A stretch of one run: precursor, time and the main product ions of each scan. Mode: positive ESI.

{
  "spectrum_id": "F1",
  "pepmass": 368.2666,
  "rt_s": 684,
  "mz_values": [43.024, 46.068, 59.053, 73.029, 101.057, 101.068, 105.073, 133.065, 133.087, 251.196],
  "intensity_values": [1035, 3749, 3030, 1348, 5816, 1057, 539, 3033, 1820, 9999]
}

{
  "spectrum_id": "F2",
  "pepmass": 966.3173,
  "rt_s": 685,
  "mz_values": [191.093, 207.031, 221.085, 267.012, 281.053, 304.308, 341.022, 355.058, 355.073, 355.300, 371.105, 400.332, 429.086, 445.110, 445.131, 646.620, 646.652, 647.635, 648.631, 651.108, 665.588, 881.353, 889.209, 889.248, 966.311],
  "intensity_values": [171, 712, 1472, 404, 3215, 648, 4570, 3730, 9071, 466, 5244, 1980, 8070, 652, 1044, 629, 1258, 945, 3781, 947, 1277, 735, 2583, 2214, 9999]
}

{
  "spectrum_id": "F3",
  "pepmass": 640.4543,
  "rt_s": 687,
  "mz_values": [81.071, 133.070, 306.247, 335.122, 337.243, 356.231, 359.298, 374.230, 542.479, 604.559, 622.450, 622.473, 622.586, 623.557, 640.446],
  "intensity_values": [220, 281, 1067, 447, 448, 1036, 1041, 708, 853, 300, 7304, 1522, 1218, 3352, 9999]
}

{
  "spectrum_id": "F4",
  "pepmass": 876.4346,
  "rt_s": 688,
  "mz_values": [100.116, 105.069, 107.049, 116.969, 163.076, 195.036, 196.036, 207.097, 214.249, 364.363, 381.374, 599.494, 603.542, 645.616, 645.645, 646.635, 664.625, 664.651, 664.669, 681.607, 681.652, 682.634, 682.671, 697.590, 723.604, 723.631, 791.461, 791.685],
  "intensity_values": [807, 413, 417, 436, 1803, 3169, 706, 435, 664, 577, 394, 494, 743, 1025, 768, 9999, 1560, 910, 390, 526, 1316, 6982, 3029, 2397, 1356, 2575, 567, 851]
}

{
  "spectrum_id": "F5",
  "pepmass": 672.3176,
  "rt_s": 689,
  "mz_values": [89.062, 91.053, 102.131, 107.050, 133.062, 145.064, 163.074, 288.230, 358.308, 389.351, 469.185, 604.516, 654.463, 654.600],
  "intensity_values": [1341, 2033, 2154, 5147, 819, 3424, 4536, 1206, 4035, 2804, 6155, 3493, 9999, 9091]
}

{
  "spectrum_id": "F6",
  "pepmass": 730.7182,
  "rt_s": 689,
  "mz_values": [105.070, 355.308, 367.297, 384.324, 385.350, 386.340, 401.352, 402.351, 403.367, 414.367, 431.394, 550.570, 667.611, 685.622, 694.622, 694.660, 695.615, 695.641, 713.649, 730.707],
  "intensity_values": [119, 230, 129, 1869, 387, 3093, 1448, 213, 1420, 294, 115, 195, 9999, 3115, 788, 102, 437, 656, 473, 180]
}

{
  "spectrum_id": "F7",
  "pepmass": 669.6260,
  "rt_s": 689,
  "mz_values": [105.071, 105.078, 386.345, 387.354, 403.366, 669.619],
  "intensity_values": [1382, 197, 9999, 1137, 1741, 9428]
}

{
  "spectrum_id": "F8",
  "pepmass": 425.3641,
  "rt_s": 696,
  "mz_values": [71.087, 85.102, 133.083],
  "intensity_values": [9999, 2188, 8209]
}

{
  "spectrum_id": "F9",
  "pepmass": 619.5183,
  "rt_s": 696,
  "mz_values": [89.065, 94.063, 178.159, 195.039, 201.111, 297.217, 332.295, 339.226, 339.249, 352.248, 353.137, 374.347, 381.290, 416.390, 601.457, 619.527],
  "intensity_values": [124, 298, 234, 337, 124, 227, 3066, 364, 445, 330, 165, 4392, 514, 5947, 538, 9999]
}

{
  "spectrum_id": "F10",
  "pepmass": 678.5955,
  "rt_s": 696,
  "mz_values": [89.064, 95.086, 151.064, 152.064, 177.109, 291.224, 332.293, 374.332, 381.287, 416.382, 416.421, 549.478, 619.515, 619.543, 661.453],
  "intensity_values": [253, 393, 4948, 2483, 357, 916, 1950, 4156, 2359, 3286, 1643, 8809, 9999, 4676, 3452]
}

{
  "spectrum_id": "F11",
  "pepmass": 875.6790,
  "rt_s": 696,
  "mz_values": [100.110, 116.965, 195.039, 332.292, 364.361, 374.335, 381.370, 381.396, 645.625, 645.650, 663.604, 663.646, 681.645, 875.684],
  "intensity_values": [262, 378, 1219, 318, 993, 676, 171, 853, 4751, 2108, 900, 1237, 9999, 2455]
}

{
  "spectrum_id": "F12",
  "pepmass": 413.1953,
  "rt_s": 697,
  "mz_values": [69.071, 100.113, 101.115, 395.370, 413.191],
  "intensity_values": [167, 199, 302, 199, 9999]
}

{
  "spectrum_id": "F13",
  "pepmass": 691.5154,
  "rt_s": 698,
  "mz_values": [110.036, 151.061, 195.036, 324.338, 413.272, 455.242, 578.572, 691.508],
  "intensity_values": [158, 9999, 117, 136, 306, 107, 121, 7392]
}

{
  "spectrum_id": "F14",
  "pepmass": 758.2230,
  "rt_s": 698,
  "mz_values": [73.049, 147.066, 207.032, 221.084, 265.020, 267.001, 280.177, 281.051, 295.103, 324.986, 326.966, 341.019, 355.070, 359.032, 369.116, 400.996, 401.350, 415.036, 429.088, 475.001, 503.108, 667.611, 685.616, 695.645, 699.609, 713.671, 755.835, 758.218],
  "intensity_values": [254, 740, 511, 1262, 74, 312, 78, 5239, 204, 126, 565, 2497, 1382, 100, 100, 79, 76, 1346, 1858, 76, 2597, 154, 100, 189, 81, 77, 117, 9999]
}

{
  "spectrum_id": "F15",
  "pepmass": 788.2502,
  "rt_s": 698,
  "mz_values": [46.068, 73.048, 207.032, 221.089, 267.008, 281.055, 325.259, 326.975, 327.288, 339.280, 339.290, 341.018, 355.063, 355.316, 384.336, 429.378, 591.516, 591.535, 618.526, 665.582, 693.632, 701.609, 703.592, 703.630, 703.648, 706.590, 720.633, 729.664],
  "intensity_values": [974, 526, 3096, 1524, 1005, 8760, 739, 4078, 2225, 1510, 378, 5299, 2897, 1546, 804, 425, 1495, 6483, 1529, 529, 6477, 8144, 2175, 4078, 9999, 2180, 3852, 6090]
}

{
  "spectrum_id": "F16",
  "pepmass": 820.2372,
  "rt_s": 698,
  "mz_values": [80.051, 102.129, 136.106, 384.325, 403.367, 703.644],
  "intensity_values": [9999, 360, 415, 1396, 1431, 1417]
}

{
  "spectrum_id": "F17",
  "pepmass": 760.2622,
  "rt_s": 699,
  "mz_values": [147.065, 207.033, 221.084, 281.051, 282.052, 283.049, 326.970, 341.018, 342.017, 343.016, 355.072, 355.298, 356.070, 357.069, 384.326, 401.352, 415.038, 416.039, 417.034, 429.088, 430.093, 431.084, 503.107, 504.104, 505.104, 665.596, 683.607, 701.617],
  "intensity_values": [553, 356, 669, 2948, 1172, 1724, 349, 1013, 696, 1062, 609, 321, 412, 606, 3381, 2896, 536, 400, 729, 660, 559, 1246, 587, 491, 1830, 9999, 2279, 5400]
}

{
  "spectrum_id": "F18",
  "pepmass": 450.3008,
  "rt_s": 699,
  "mz_values": [46.068, 60.081, 75.043, 79.053, 91.053, 105.072, 107.049, 109.057, 117.071, 117.088, 119.082, 121.064, 133.064, 135.082, 145.064, 147.078, 155.070, 163.075, 165.091, 173.077, 181.085, 223.132, 245.133, 315.189, 391.211, 433.244, 433.270],
  "intensity_values": [154, 745, 391, 202, 649, 1387, 4487, 237, 737, 369, 988, 749, 9999, 2107, 1633, 4914, 424, 1160, 1307, 448, 4853, 2274, 711, 1411, 225, 709, 709]
}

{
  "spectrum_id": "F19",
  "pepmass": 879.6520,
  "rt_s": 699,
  "mz_values": [116.973, 195.036, 401.334, 403.370, 639.468, 667.606, 685.618, 685.649, 794.604, 879.646],
  "intensity_values": [864, 9999, 727, 583, 184, 3376, 1141, 570, 614, 4306]
}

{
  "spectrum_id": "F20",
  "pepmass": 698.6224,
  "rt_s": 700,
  "mz_values": [80.051, 119.085, 332.291, 374.344, 382.381, 384.330, 397.387, 398.385, 399.345, 416.400, 453.356, 509.486, 618.546, 619.492, 619.520, 620.526, 621.611, 630.535, 630.579, 644.567, 644.619, 662.622, 663.559, 680.615, 681.487, 681.616, 681.653, 698.613],
  "intensity_values": [1057, 537, 2602, 572, 1444, 772, 883, 393, 590, 5917, 1887, 5331, 9999, 613, 6371, 1963, 1964, 1731, 495, 1000, 1999, 8603, 507, 6166, 771, 1543, 771, 3903]
}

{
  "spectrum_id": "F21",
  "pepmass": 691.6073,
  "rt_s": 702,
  "mz_values": [89.061, 100.115, 109.101, 110.035, 150.077, 151.060, 163.147, 164.089, 164.099, 283.261, 301.138, 356.305, 513.524, 606.541, 606.568, 673.659, 691.607],
  "intensity_values": [97, 103, 107, 144, 126, 4433, 131, 264, 88, 173, 179, 259, 78, 253, 85, 267, 9999]
}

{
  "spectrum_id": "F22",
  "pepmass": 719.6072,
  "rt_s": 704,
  "mz_values": [105.071, 355.298, 356.305, 367.302, 384.327, 385.329, 401.352, 402.356, 665.579, 666.600, 684.611, 702.622, 719.610],
  "intensity_values": [113, 159, 237, 100, 1782, 2204, 1200, 2197, 110, 9999, 2096, 5019, 1256]
}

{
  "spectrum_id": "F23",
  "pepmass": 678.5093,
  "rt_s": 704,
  "mz_values": [45.035, 85.101, 87.044, 89.061, 95.092, 121.064, 133.086, 247.204, 291.225, 497.192, 549.488, 619.526, 661.437, 661.449],
  "intensity_values": [700, 481, 243, 1229, 254, 860, 1804, 410, 1334, 1744, 8863, 973, 1340, 9999]
}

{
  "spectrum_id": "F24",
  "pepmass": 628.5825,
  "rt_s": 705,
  "mz_values": [122.100, 123.115, 268.304, 280.306, 281.047, 298.307, 316.316, 562.551, 592.541, 592.583, 610.432, 610.578, 610.610],
  "intensity_values": [709, 237, 701, 1791, 1434, 2946, 761, 507, 521, 1562, 4758, 9999, 1057]
}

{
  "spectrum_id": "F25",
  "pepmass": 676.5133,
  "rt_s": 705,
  "mz_values": [67.057, 80.050, 249.261, 254.274, 284.288, 284.305, 358.310, 359.301, 385.334, 542.516, 578.549, 641.556, 641.578, 641.595, 658.501],
  "intensity_values": [598, 436, 384, 388, 1643, 821, 922, 462, 1913, 1135, 6703, 2467, 1850, 4008, 9999]
}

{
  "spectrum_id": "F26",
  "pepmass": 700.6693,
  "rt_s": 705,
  "mz_values": [105.070, 131.082, 164.092, 201.165, 355.299, 358.310, 367.296, 375.339, 382.304, 384.326, 386.344, 400.352, 401.350, 403.361, 641.592, 664.567, 664.619, 665.593, 666.625, 682.614, 682.639, 683.602, 683.637, 690.541, 700.659],
  "intensity_values": [171, 121, 100, 132, 369, 898, 240, 529, 138, 3488, 1026, 133, 2531, 346, 2539, 131, 242, 9999, 162, 164, 317, 1754, 327, 164, 1628]
}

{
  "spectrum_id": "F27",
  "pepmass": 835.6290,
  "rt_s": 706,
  "mz_values": [116.966, 133.060, 134.977, 164.092, 195.037, 284.026, 375.338, 575.510, 664.450, 667.589, 690.524, 723.592, 826.610, 835.628],
  "intensity_values": [1112, 139, 105, 852, 9999, 204, 234, 870, 467, 625, 318, 1708, 174, 5244]
}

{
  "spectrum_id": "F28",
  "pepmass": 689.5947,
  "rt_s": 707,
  "mz_values": [105.070, 164.094, 358.314, 386.343, 387.339, 388.346, 389.364, 406.376, 644.603, 672.628, 689.600],
  "intensity_values": [306, 255, 943, 294, 392, 392, 295, 301, 632, 517, 9999]
}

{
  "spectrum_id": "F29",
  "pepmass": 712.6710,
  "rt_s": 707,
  "mz_values": [105.072, 122.094, 164.094, 353.141, 381.389, 384.324, 385.402, 386.331, 386.349, 401.366, 403.365, 414.396, 439.357, 484.484, 645.638, 649.659, 667.615, 667.666, 668.625, 681.623, 691.518, 691.617],
  "intensity_values": [1266, 202, 352, 172, 1072, 1704, 539, 719, 2068, 1548, 2480, 1304, 575, 604, 698, 1749, 9999, 1182, 710, 1553, 3008, 1444]
}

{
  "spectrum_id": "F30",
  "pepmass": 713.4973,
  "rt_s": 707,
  "mz_values": [83.088, 105.071, 381.403, 384.326, 386.333, 386.350, 387.329, 387.340, 401.351, 403.374, 414.359, 414.378, 431.385, 431.407, 466.460, 484.475, 650.627, 668.614, 695.626, 695.652, 695.675, 695.689, 713.493],
  "intensity_values": [518, 1359, 370, 9999, 1117, 745, 373, 1118, 4925, 2283, 964, 7495, 1180, 787, 6726, 3335, 1933, 8316, 6226, 7965, 1500, 750, 2531]
}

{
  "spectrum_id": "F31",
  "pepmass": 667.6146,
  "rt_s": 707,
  "mz_values": [100.112, 101.112, 105.072, 117.141, 355.288, 355.306, 381.382, 382.388, 383.391, 383.414, 384.314, 384.329, 384.349, 384.409, 385.423, 386.333, 386.359, 401.349, 401.374, 403.368, 413.193, 649.648, 663.582, 663.625],
  "intensity_values": [992, 392, 1237, 562, 490, 327, 2030, 677, 2785, 509, 1354, 2619, 679, 1698, 340, 5839, 2202, 3112, 173, 2514, 528, 9999, 8344, 669]
}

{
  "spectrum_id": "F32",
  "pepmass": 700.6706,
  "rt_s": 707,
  "mz_values": [60.085, 105.070, 131.086, 189.168, 355.300, 358.308, 367.304, 375.331, 382.314, 384.322, 385.307, 386.339, 400.338, 401.351, 403.364, 403.415, 641.552, 641.588, 641.645, 641.675, 664.563, 665.596, 665.653, 682.574, 682.600, 682.637, 683.606, 700.666],
  "intensity_values": [225, 1009, 384, 160, 1022, 5854, 391, 1748, 342, 4780, 433, 6044, 175, 3774, 2505, 355, 447, 9999, 224, 222, 457, 9525, 155, 233, 997, 343, 3894, 4533]
}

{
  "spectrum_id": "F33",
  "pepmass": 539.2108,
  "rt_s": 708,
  "mz_values": [73.050, 123.941, 145.063, 147.064, 148.066, 149.062, 209.035, 281.043, 281.068, 282.044, 282.276, 283.038, 283.049, 284.046, 328.970, 417.022, 506.109, 522.140, 539.207],
  "intensity_values": [1095, 357, 1543, 2330, 2534, 782, 1389, 1611, 1074, 8300, 1615, 1616, 2148, 2429, 581, 1308, 5043, 5488, 9999]
}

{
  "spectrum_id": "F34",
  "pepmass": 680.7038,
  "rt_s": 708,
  "mz_values": [100.115, 105.071, 123.121, 355.365, 358.300, 364.352, 381.382, 383.387, 383.406, 386.335, 386.350, 424.347, 439.220, 495.266, 551.326, 607.353, 607.373, 621.591, 621.631, 644.602, 645.628, 662.571, 662.611, 663.430, 663.462, 663.499, 663.636, 663.669],
  "intensity_values": [579, 140, 227, 2361, 386, 844, 4433, 133, 666, 401, 134, 420, 285, 757, 319, 252, 503, 1442, 4858, 518, 9999, 701, 701, 876, 1315, 351, 1227, 876]
}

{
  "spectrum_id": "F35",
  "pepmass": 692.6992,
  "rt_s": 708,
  "mz_values": [74.099, 95.087, 100.115, 102.129, 164.094, 165.092, 166.093, 364.366, 381.386, 383.398, 513.537, 563.493, 578.541, 621.612, 647.625, 647.655, 674.660, 680.562, 680.578],
  "intensity_values": [967, 547, 843, 1418, 4313, 3426, 1808, 7234, 6301, 2747, 4452, 666, 2701, 700, 5000, 9999, 1458, 732, 2197]
}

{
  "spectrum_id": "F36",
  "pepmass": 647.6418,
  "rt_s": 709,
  "mz_values": [100.110, 100.117, 117.140, 355.375, 366.375, 381.383, 383.392, 647.635],
  "intensity_values": [716, 646, 621, 1082, 275, 1681, 6152, 9999]
}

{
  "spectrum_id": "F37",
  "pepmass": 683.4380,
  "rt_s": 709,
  "mz_values": [100.113, 101.115, 105.071, 131.080, 131.088, 267.000, 355.303, 364.350, 365.357, 366.365, 381.367, 381.390, 382.382, 383.396, 384.299, 384.323, 401.354, 429.090, 571.479, 620.604, 638.604, 645.595, 646.631, 647.632, 665.562, 665.603, 665.657, 683.440],
  "intensity_values": [670, 233, 333, 159, 213, 152, 656, 266, 887, 178, 272, 1042, 2355, 2358, 136, 3984, 3149, 481, 554, 925, 235, 707, 950, 9999, 2903, 7563, 2043, 1877]
}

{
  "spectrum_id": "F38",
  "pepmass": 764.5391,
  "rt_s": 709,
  "mz_values": [100.112, 102.130, 123.116, 304.304, 311.257, 339.300, 387.338, 575.482, 575.510, 647.638, 665.655, 665.683, 679.552, 689.589, 689.659, 719.626, 747.515],
  "intensity_values": [1429, 3852, 264, 831, 630, 1755, 469, 9711, 9999, 7880, 2458, 4609, 1242, 4692, 1251, 1278, 651]
}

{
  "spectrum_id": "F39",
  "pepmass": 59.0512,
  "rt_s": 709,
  "mz_values": [41.041, 42.014, 42.890, 43.020, 53.002, 59.047],
  "intensity_values": [193, 1123, 267, 9999, 148, 467]
}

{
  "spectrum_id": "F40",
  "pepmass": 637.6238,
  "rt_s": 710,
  "mz_values": [100.114, 334.243, 338.344, 352.253, 355.372, 364.347, 381.382, 601.592, 619.605, 620.509],
  "intensity_values": [120, 439, 553, 677, 2095, 344, 1867, 295, 9999, 299]
}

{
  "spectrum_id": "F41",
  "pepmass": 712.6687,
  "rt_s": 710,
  "mz_values": [105.072, 355.298, 367.326, 381.385, 384.307, 384.327, 386.341, 401.348, 403.374, 414.378, 484.472, 583.532, 645.619, 647.632, 649.645, 649.684, 667.559, 667.615, 667.702, 694.609, 695.646, 712.664],
  "intensity_values": [455, 525, 428, 218, 109, 1471, 5351, 1777, 2120, 227, 123, 269, 567, 426, 1705, 568, 432, 9999, 146, 294, 441, 4375]
}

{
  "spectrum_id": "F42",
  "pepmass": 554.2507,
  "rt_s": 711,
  "mz_values": [80.051, 131.050, 133.065, 163.079, 164.075, 193.091, 195.038, 284.292, 298.277, 312.312, 355.065, 469.244, 469.265, 536.538],
  "intensity_values": [3974, 666, 889, 2229, 869, 269, 542, 327, 9999, 1371, 2192, 630, 1680, 3593]
}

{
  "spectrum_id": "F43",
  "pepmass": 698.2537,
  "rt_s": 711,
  "mz_values": [136.113, 147.068, 207.030, 221.083, 281.055, 295.106, 369.125, 416.378, 509.486, 509.517, 618.520, 618.546, 618.566, 662.607, 679.570, 679.582, 679.594, 679.627, 680.613, 680.630, 681.305, 681.595],
  "intensity_values": [973, 337, 3399, 7009, 3026, 9026, 1060, 567, 9999, 2822, 6220, 8609, 2744, 6436, 3621, 3260, 725, 725, 5436, 1449, 1451, 725]
}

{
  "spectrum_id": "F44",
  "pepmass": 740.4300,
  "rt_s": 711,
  "mz_values": [74.099, 100.119, 147.069, 364.335, 364.353, 375.340, 381.383, 403.363, 641.601, 645.628, 663.650, 667.634, 681.652, 681.712],
  "intensity_values": [333, 148, 134, 141, 212, 215, 2411, 520, 751, 9999, 3526, 191, 7905, 402]
}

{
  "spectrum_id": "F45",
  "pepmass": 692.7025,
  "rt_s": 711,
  "mz_values": [100.111, 164.095, 381.389, 383.378, 383.404, 647.638],
  "intensity_values": [1685, 959, 4019, 733, 3664, 9999]
}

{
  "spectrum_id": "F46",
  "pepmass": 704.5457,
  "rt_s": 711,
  "mz_values": [106.071, 164.092, 356.302, 357.307, 385.323, 386.336, 387.339, 388.353, 401.355, 402.353, 403.355, 404.350, 404.374, 405.369, 510.515, 666.594, 667.577, 667.607, 668.567, 668.611, 669.615, 686.611, 687.484, 687.618, 687.645, 687.677, 692.610, 704.545],
  "intensity_values": [105, 1995, 194, 218, 615, 441, 831, 266, 129, 410, 644, 271, 168, 103, 116, 199, 100, 182, 266, 1858, 2643, 421, 101, 504, 118, 101, 135, 9999]
}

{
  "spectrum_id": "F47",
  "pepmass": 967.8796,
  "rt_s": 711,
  "mz_values": [384.315, 384.335, 385.335, 386.341, 401.350, 403.358, 665.583, 665.615, 667.588, 667.613, 668.601, 720.627, 949.849, 949.883, 949.923, 967.884],
  "intensity_values": [1859, 178, 1963, 1965, 3820, 1461, 5019, 3510, 1677, 9999, 470, 1465, 2241, 840, 840, 7485]
}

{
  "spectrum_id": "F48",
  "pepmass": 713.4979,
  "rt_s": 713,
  "mz_values": [97.104, 105.068, 131.083, 340.311, 368.302, 384.321, 385.337, 386.329, 386.351, 387.339, 401.354, 402.343, 402.372, 403.376, 404.371, 404.402, 414.380, 431.397, 466.461, 484.461, 484.476, 650.656, 667.616, 668.587, 668.623, 682.674, 695.621, 695.650],
  "intensity_values": [436, 908, 549, 953, 1133, 4123, 652, 870, 1741, 2179, 4067, 1258, 444, 889, 1410, 594, 3757, 2453, 9999, 2438, 3723, 753, 954, 1813, 7709, 771, 2519, 8422]
}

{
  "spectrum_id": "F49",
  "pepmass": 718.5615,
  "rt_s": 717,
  "mz_values": [105.071, 131.085, 355.299, 367.299, 384.326, 401.353, 665.596, 683.605, 701.617],
  "intensity_values": [170, 139, 464, 161, 4118, 3227, 9999, 2480, 5273]
}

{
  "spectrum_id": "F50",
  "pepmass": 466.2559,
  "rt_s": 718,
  "mz_values": [46.067, 80.051, 95.085, 119.048, 147.082, 183.091, 245.134, 344.013],
  "intensity_values": [370, 9999, 2126, 4758, 2643, 3319, 1707, 4043]
}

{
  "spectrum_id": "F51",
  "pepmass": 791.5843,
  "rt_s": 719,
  "mz_values": [111.098, 327.297, 384.319, 402.359, 594.541, 602.502, 666.597, 666.618, 684.591, 702.576, 702.626, 723.576, 723.608, 723.650, 774.403, 791.592],
  "intensity_values": [176, 454, 738, 1343, 2754, 616, 432, 1837, 438, 444, 2108, 3940, 9999, 450, 1631, 3296]
}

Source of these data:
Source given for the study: unidentified soil organisms
Acquired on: TripleTOF 5600
Study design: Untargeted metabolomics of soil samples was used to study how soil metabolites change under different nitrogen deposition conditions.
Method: positive mode, TripleTOF 5600
Material: soil
Dataset: Nitrogen deposition soil samples
